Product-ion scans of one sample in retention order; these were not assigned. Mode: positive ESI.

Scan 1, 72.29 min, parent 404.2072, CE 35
high: 387.294	388.155. mid: 377.207	376.187	275.261	369.308	211.119	386.262	359.364	212.129	358.342	396.411	370.331. low: 274.343	276.205	235.173.

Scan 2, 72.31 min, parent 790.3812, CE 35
high: 772.668	773.595	781.920	515.429	704.646. mid: 517.563	725.842	583.165	661.889	689.924	265.273	770.276	291.260	649.619	643.322	497.561	759.155	611.359	413.308	746.377	592.466	699.624.

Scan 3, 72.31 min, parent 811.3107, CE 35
high: 792.631	778.639	793.434	644.320. mid: 679.165	425.489	574.514	765.279	802.715	468.537	648.694	779.511	748.319	640.521	625.392	669.976	751.015	775.176	662.570	534.194	387.343	689.239.

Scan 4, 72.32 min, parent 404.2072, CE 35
high: 388.126	387.202. mid: 377.366	386.260	275.215	370.376	211.049	212.129	276.246	358.302	359.284	232.018	376.387. low: 368.342	341.389.

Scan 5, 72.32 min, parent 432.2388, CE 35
high: 387.106. mid: 281.034	369.176. low: 267.106.

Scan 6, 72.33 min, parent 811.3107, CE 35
high: 776.869	593.430	793.527	683.297	552.215	570.386	665.545	752.515	523.236	767.314	731.125	534.394	753.502	293.053	553.396	541.427	622.277	742.408	415.298	281.331	794.343	447.359.

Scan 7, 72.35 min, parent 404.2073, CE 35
high: 387.417	388.294. mid: 377.269	370.282	341.314	369.412	376.327	212.062	211.061	359.302	368.781	274.326	358.402. low: 276.286.

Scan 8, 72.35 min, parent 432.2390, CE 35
high: 387.149. mid: 281.116	369.261. low: 267.080.

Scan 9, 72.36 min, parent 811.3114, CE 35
high: 793.573	794.491	790.082	779.503	776.525	756.863	486.012	664.414	534.223	795.976	752.461	768.321. mid: 555.401	673.411	767.495	738.867	552.278	750.701	565.639	649.667	319.942	599.162.

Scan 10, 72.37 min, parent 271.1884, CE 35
high: 253.237	153.021. mid: 235.273	225.068	243.008	254.267	227.214	215.175	230.085	145.159	256.263. low: 108.996	202.940	225.887	229.055	142.971	154.936	112.077	201.123	183.054	247.254	130.930.

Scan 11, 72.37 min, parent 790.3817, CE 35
high: 773.500	768.003	774.523	466.393	645.640. mid: 484.389	336.045	756.222	555.678	533.362	329.298	381.924	378.459	607.656	498.320	775.584	656.197	719.181	506.208	491.220	629.729	519.373.

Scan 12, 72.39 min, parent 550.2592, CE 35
high: 403.292. mid: 421.153	475.287	531.297	532.304.

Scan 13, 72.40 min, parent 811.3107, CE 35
high: 779.810	794.326	793.628	805.309	559.631	650.126	648.350	456.255	420.116	556.237	624.644	790.232	389.199	606.234	768.879	698.291	485.892	630.449	712.334	665.547	796.689	551.576.

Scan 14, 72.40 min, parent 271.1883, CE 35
high: 253.184. mid: 152.936	243.187	143.020	110.973	157.159	211.182. low: 147.022	225.147	168.948	193.231	201.097	167.212	239.275.

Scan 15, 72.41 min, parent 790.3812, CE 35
high: 774.393	773.498	660.663	576.440	599.164	729.354. mid: 667.731	538.994	746.191	737.943	432.145	523.516	672.237	509.623	699.744	669.466	614.591	388.480	616.793	533.244	456.385	543.731.

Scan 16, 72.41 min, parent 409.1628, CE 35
high: 390.322	372.333	391.331	289.084	373.211. mid: 348.390	376.301	347.748	374.305	399.742. low: 349.292	279.290	363.284	351.189	392.442.

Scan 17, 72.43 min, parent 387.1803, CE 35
high: 281.023	263.065	126.971	265.180	118.990. mid: 245.120	144.940	233.078	369.284	137.013. low: 214.833	203.099	185.179.

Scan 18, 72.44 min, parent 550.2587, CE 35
high: 403.284. mid: 421.235	475.283	531.320. low: 532.357.

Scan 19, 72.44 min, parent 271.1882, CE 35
high: 253.247. mid: 152.938	229.184	224.938	243.161	129.104	143.052	203.223	201.136	193.070	188.965	171.104. low: 211.106	255.173	94.955	120.970	191.058	156.875	117.138.

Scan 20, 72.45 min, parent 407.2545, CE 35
high: 371.336	389.265	390.288	372.362. mid: 347.361	326.318	260.206. low: 362.380	278.333	354.184	375.354	261.213.

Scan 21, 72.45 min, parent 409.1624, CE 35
high: 390.283	372.266	391.324	373.344. mid: 289.068. low: 327.338	261.269	362.339	392.391	374.449	363.268	195.976	376.203.

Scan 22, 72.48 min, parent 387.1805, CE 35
high: 281.137	262.990	126.959	265.125	118.973. mid: 233.056	369.289	245.092	144.986	137.009. low: 203.038	368.159.

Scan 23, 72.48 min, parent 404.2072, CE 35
high: 387.188	386.416. mid: 385.295	274.163	211.075	358.281	341.402	234.163	359.392	369.262. low: 368.270	257.163	357.256	340.360.

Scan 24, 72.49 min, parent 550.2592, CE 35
high: 403.286. mid: 421.127	475.314. low: 531.259	532.318.

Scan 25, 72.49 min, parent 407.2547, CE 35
high: 371.292	389.228	390.279	372.329. mid: 260.279	347.432	326.375. low: 354.439	261.275	346.697	278.329	361.299.

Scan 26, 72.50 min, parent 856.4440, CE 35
high: 824.508. mid: 806.488. low: 628.561.

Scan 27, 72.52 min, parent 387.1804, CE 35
high: 281.042	263.048	126.958	265.158. mid: 118.995	232.934	369.201	245.039	144.960	136.948	368.249	203.221	214.750. low: 296.307	223.121	327.181.

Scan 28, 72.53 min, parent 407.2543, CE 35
high: 371.316	389.227	390.255	372.398. mid: 260.233	326.334. low: 347.380	278.254	261.257	354.354	361.385.

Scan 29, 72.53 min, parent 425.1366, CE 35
high: 406.316	378.330	407.246. mid: 147.021	379.191	368.335	147.986	225.929	225.125	396.123	408.140	389.163	381.371. low: 227.097	391.735	278.252	206.953	249.128	185.031	234.961	265.290	313.188.

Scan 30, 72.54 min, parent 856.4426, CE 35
high: 824.550. mid: 806.455. low: 628.547	646.510.

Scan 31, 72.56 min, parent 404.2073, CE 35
high: 387.311. mid: 341.346	368.228	274.232	275.326	375.256	342.339. low: 211.134	369.358	358.221	195.879	282.235	216.090	357.344	359.292.

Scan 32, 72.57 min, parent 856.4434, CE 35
high: 824.520. mid: 806.571. low: 628.460	731.541.

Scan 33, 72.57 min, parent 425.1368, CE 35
high: 406.325	378.331	407.356	226.213. mid: 416.049	392.843	338.018	379.187	146.831	225.132	387.900	356.193	364.256	361.245	377.351	403.249	339.337	393.471. low: 389.332	130.886	183.029	303.321.

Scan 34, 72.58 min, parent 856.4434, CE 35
high: 824.542	825.536. mid: 806.445	628.549. low: 807.574	703.505	646.445.

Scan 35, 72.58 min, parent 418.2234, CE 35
high: 387.126. mid: 280.971	400.343	369.224.

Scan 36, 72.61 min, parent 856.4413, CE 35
high: 824.552	825.517. mid: 806.485	807.601. low: 628.456	731.411.

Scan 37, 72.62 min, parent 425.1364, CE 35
high: 378.317	406.329	407.322. mid: 225.159	379.293	130.063	389.357	226.108	415.833	336.958	236.149	147.176	178.982	408.356	343.120	388.085	190.849	416.502. low: 410.259	291.104	295.230	390.452.

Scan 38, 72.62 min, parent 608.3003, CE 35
high: 403.344. low: 533.264	421.269	271.172	272.176.

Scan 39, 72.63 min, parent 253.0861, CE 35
high: 151.016. mid: 238.092	225.168	128.902	235.216	197.147. low: 167.054.

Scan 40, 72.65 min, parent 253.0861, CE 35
high: 150.960. mid: 238.018	128.895	225.173	235.102. low: 197.149.

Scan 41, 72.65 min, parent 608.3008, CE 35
high: 403.246. low: 421.184	533.350.

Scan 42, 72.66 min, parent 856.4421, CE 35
high: 824.539	825.616. mid: 806.447. low: 807.573	628.468.

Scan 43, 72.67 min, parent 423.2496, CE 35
high: 377.315	405.258	225.170. mid: 147.026	406.303	404.344	129.976. low: 173.101	413.987	387.363.

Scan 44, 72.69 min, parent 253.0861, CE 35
high: 150.989. mid: 238.071	225.067	128.969	197.011. low: 179.000	235.162	167.192.

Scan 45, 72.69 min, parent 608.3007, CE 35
high: 403.269. low: 421.121.

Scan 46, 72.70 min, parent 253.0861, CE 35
high: 151.006. mid: 238.211	128.986	225.145	197.197. low: 152.113	167.167.

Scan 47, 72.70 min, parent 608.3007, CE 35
high: 403.291	404.281. mid: 421.118.

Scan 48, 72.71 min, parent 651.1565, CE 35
high: 271.114	519.181. mid: 565.166	433.226.

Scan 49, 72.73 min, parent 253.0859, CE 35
high: 151.086. mid: 238.200	129.009. low: 197.184.

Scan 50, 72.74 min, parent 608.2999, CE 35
high: 403.247	404.252. low: 421.094.

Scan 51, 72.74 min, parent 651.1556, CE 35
high: 271.086	519.232. mid: 433.237	475.246	565.138.

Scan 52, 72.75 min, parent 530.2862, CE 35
high: 350.138	513.417	401.274	512.414	455.296. mid: 338.247	484.373	502.458	333.261	498.265	321.129	384.326	199.069	383.283. low: 324.196	467.092	399.284	292.136	352.391.

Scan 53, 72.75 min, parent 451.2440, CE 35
high: 434.266	433.363	272.143. mid: 373.816	432.684	422.316	407.184	418.695	301.192	415.288	273.125	388.106	318.375	313.289	322.209	365.201	391.231	298.956	305.199	227.078	441.854	263.224.

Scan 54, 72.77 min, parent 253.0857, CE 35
high: 151.010. mid: 238.144	129.052	225.240	152.021	197.119.

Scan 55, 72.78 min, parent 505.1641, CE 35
high: 301.162	486.875	487.535. mid: 375.717	477.492	343.117	376.409	461.183	251.192	473.687	431.293	186.214	472.242	253.161	495.841	323.685	343.797	199.158	406.100	482.023	395.389	418.047.

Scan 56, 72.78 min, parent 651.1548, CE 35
high: 271.074	519.207. mid: 475.185. low: 632.561	565.220	433.093	633.365	628.770.

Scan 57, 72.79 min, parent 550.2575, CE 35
high: 403.293	404.303. mid: 421.127	475.358. low: 532.299.

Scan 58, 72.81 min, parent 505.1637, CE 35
high: 301.115	487.345	376.376	362.280. mid: 430.694	171.016	287.180	486.400	244.956	496.423	445.313	314.177	426.227	399.472	240.242	462.019	253.233	361.357	261.085	405.148	449.079	352.724.

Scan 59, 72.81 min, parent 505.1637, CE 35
high: 488.059	376.198	403.327	431.862. mid: 474.555	443.407	496.952	328.334	469.033	410.240	432.920	370.258	386.392	147.163	186.090	145.102	169.103	447.350	298.064	245.208	461.986	154.922.

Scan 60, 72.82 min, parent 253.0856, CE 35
high: 151.926	151.035	152.928. mid: 240.114	239.157	130.034	226.049	227.123	129.042	198.159. low: 198.998	181.131	186.076	180.064	168.054	238.173	183.054.

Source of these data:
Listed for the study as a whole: Petroselinum crispum, blank sample
Mass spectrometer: LTQ-FT (Thermo Fisher Scientific)
This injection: treatment: cultivation shelf grown; tissue: root; cultivar: Paramount; organism: Petroselinum crispum
Data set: LC-MS analysis of parsley
